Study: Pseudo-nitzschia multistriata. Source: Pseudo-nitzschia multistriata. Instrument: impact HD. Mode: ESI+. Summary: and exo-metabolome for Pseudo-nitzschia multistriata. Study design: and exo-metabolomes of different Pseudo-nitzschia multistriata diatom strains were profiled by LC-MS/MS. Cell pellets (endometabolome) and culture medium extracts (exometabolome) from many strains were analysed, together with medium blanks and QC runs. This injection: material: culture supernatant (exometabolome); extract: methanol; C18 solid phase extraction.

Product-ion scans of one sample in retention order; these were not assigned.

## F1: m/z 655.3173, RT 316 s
180.9964	29
227.0235	21
313.1055	70
369.1711	67
487.1241	22
543.1877	100
544.1909	30
599.2530	92
600.2563	34
655.3185	70

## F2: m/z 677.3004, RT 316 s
371.1530	1
409.1654	13
410.1680	3
471.1227	3
551.3293	1
607.3841	1
621.2340	9
622.2407	3
675.4897	1
677.2997	100

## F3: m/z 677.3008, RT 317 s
123.0044	1
409.1666	17
410.1682	5
471.1234	3
495.2505	1
551.3231	1
621.2361	12
622.2364	2
675.2867	1
677.2986	100

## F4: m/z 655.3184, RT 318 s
180.9970	26
283.0924	19
313.1050	42
314.1069	13
369.1728	61
543.1891	100
544.1896	24
599.2529	90
600.2546	33
655.3181	54

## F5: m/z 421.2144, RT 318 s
81.0240	6
155.0395	11
167.9625	12
201.1411	6
253.0839	7
341.2534	100
342.2575	23
418.3939	9
419.2315	9
419.2669	6

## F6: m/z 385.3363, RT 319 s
81.0237	6
95.0430	7
97.0221	48
109.0245	100
109.0614	7
121.0638	6
123.0435	12
255.1017	7
368.3286	6
385.3362	25

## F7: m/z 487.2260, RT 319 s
123.0052	2
124.0494	2
142.9040	11
209.0535	2
367.2694	4
407.2617	4
419.3540	2
447.3438	3
485.3721	2
487.2272	100

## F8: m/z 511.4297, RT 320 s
237.0872	2
282.2624	3
310.2586	5
323.1379	2
385.2819	7
429.3108	100
430.3129	19
431.3203	4
509.4063	2
511.4288	77

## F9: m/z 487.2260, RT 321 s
133.0480	2
137.0242	3
142.9034	13
181.0566	2
195.0720	2
237.0825	2
367.2713	7
407.2662	3
485.2337	2
487.2263	100

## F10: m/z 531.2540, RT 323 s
142.9032	3
251.0264	3
307.0917	7
363.1613	14
411.2987	9
412.3057	2
419.2259	2
451.2951	4
452.2956	2
531.2551	100

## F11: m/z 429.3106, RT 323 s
97.0220	6
123.0031	4
155.0354	3
197.0548	3
385.1641	5
386.1689	8
387.1656	4
427.3013	5
427.3978	3
429.3113	100

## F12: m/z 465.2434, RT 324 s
89.0156	6
151.0612	11
235.1057	6
385.1681	23
385.2824	100
386.1722	5
386.2856	20
463.2598	12
463.2947	7
463.3999	11

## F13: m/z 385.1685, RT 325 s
98.9415	6
123.0033	7
123.0424	6
133.0667	4
183.0344	5
197.0517	4
253.0845	4
255.1027	5
383.2708	5
385.1668	100

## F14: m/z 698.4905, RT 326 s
115.0725	2
173.1236	11
231.1730	2
329.1429	2
362.3305	8
367.1660	3
385.1669	5
427.2180	2
605.4235	12
698.4905	100

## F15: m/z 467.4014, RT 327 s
209.0539	1
385.1682	27
385.2809	8
386.1706	8
386.2864	3
387.1686	2
403.1790	2
465.2224	2
465.3876	1
467.4017	100

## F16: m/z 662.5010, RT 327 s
136.0264	100
137.0269	8
311.2826	3
439.1959	5
495.2617	14
496.2649	6
543.3857	3
551.3245	8
607.3913	5
662.5008	18

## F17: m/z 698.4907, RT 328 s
115.0735	8
173.1239	10
231.1746	3
357.1284	3
362.3286	9
385.1701	3
517.3698	4
605.4233	47
606.4304	6
698.4879	100

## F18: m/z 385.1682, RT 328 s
98.9421	3
109.0611	3
123.0055	4
137.0635	2
197.0535	2
200.2140	4
214.1929	4
382.3931	42
383.3963	18
385.1683	100

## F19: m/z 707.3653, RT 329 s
137.0244	1
195.0762	1
230.1200	1
323.1359	1
385.1681	3
551.3193	2
587.4131	2
705.3722	2
705.5127	1
707.3649	100

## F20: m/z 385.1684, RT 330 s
123.0054	3
183.0357	5
186.1564	4
209.0546	3
214.1924	6
228.9668	3
311.2775	5
382.3932	45
383.3973	15
385.1686	100

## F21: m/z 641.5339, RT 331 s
181.0583	2
195.0741	1
235.1060	1
267.1072	1
385.1679	2
561.3945	11
562.4018	4
639.4051	2
639.5134	1
641.5331	100

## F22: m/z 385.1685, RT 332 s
98.9413	4
142.9045	4
163.0395	3
193.0568	3
195.0705	4
255.0993	7
382.3942	6
383.1733	11
383.4044	5
385.1684	100

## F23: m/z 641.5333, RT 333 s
123.0055	4
197.0528	2
237.0867	2
385.1631	4
561.3965	11
562.4011	3
639.3015	2
639.4087	5
639.5110	2
641.5340	100

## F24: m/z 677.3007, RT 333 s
137.0221	3
409.1659	13
435.2755	8
495.2572	6
551.3262	4
590.4730	8
621.2373	6
675.4412	6
675.5224	3
677.2994	100

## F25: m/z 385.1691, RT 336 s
124.0486	6
137.0216	4
142.9053	46
144.9023	4
169.0533	4
183.0348	6
197.0550	6
255.0973	7
383.1743	63
385.1695	100

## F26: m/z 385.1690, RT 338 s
98.9430	5
121.0231	6
123.0034	7
142.9055	30
144.9005	7
183.0323	5
255.0993	10
343.1153	4
383.1735	56
385.1688	100

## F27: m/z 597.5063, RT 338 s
122.0583	3
124.0497	13
209.0514	1
251.1020	1
253.1205	1
295.1354	2
363.1623	1
429.3082	1
595.3835	2
597.5067	100

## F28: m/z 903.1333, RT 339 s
115.0375	9
117.0511	12
157.0912	8
175.1053	11
215.1203	7
447.2855	8
505.3337	11
621.4152	7
679.4649	9
903.1339	100

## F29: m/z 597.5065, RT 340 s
122.0586	10
123.0047	1
124.0497	49
125.0522	2
237.0845	1
251.0667	1
295.1390	1
363.1610	2
595.3734	2
597.5060	100

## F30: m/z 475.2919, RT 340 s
251.0258	100
252.0296	11
269.0386	6
307.0942	95
308.0984	19
363.1604	74
364.1623	24
419.2249	6
473.3406	14
475.2971	6
